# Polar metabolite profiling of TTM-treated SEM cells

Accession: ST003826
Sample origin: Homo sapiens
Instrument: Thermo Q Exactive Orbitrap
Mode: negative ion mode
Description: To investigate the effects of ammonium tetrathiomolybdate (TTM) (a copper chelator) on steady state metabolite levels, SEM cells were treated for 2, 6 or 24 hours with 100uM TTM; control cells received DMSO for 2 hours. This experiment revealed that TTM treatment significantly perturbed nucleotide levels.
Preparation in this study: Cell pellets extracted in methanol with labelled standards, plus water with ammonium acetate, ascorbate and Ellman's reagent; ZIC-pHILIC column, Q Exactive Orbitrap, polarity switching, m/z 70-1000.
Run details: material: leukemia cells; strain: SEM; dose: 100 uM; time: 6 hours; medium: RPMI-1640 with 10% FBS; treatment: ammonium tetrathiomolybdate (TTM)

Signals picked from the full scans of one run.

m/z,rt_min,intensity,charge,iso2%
76.970,5.38,8.7e5,-,-
100.040,5.40,1.2e6,-,-
98.024,5.42,2.8e6,-,-
166.054,5.44,1.8e6,-,-
156.995,5.44,1.1e6,-,-
171.102,5.44,6.7e5,-,-
185.964,5.44,6.4e5,-,-
142.963,5.48,6.6e5,-,-
154.014,5.50,1.9e6,-,-
247.062,5.52,1.2e6,-,-
307.083,5.54,1.2e6,-,-
122.024,5.54,5.8e5,-,-
149.045,5.56,1.2e6,-,-
127.003,5.56,9.9e5,-,-
245.971,5.56,7.4e5,-,-
73.029,5.58,1.3e6,-,-
173.045,5.58,1.1e6,-,-
119.035,5.58,6.3e5,-,-
123.056,5.58,5.1e5,-,-
101.024,5.59,2.8e6,-,-
219.175,5.59,9.2e5,-,-
232.992,5.59,8.4e5,-,-
229.082,5.59,8.2e5,-,-
625.950,5.61,1.9e6,-,-
138.988,5.61,7.2e5,-,-
317.051,5.63,9.1e5,-,-
125.024,5.65,8.1e5,-,-
197.991,5.65,6.3e5,-,-
137.035,5.69,5.6e5,-,-
131.035,5.71,6.7e5,-,-
394.754,5.73,1.4e6,-,-
689.026,5.73,1.1e6,-,-
306.054,5.73,8.6e5,-,-
366.970,5.73,5.4e5,-,-
201.040,5.75,4.7e5,-,-
156.001,5.77,7.9e5,-,-
320.066,5.79,1.0e6,-,-
120.999,5.79,8.8e5,-,-
294.960,5.79,7.8e5,-,-
259.045,5.79,7.3e5,-,-
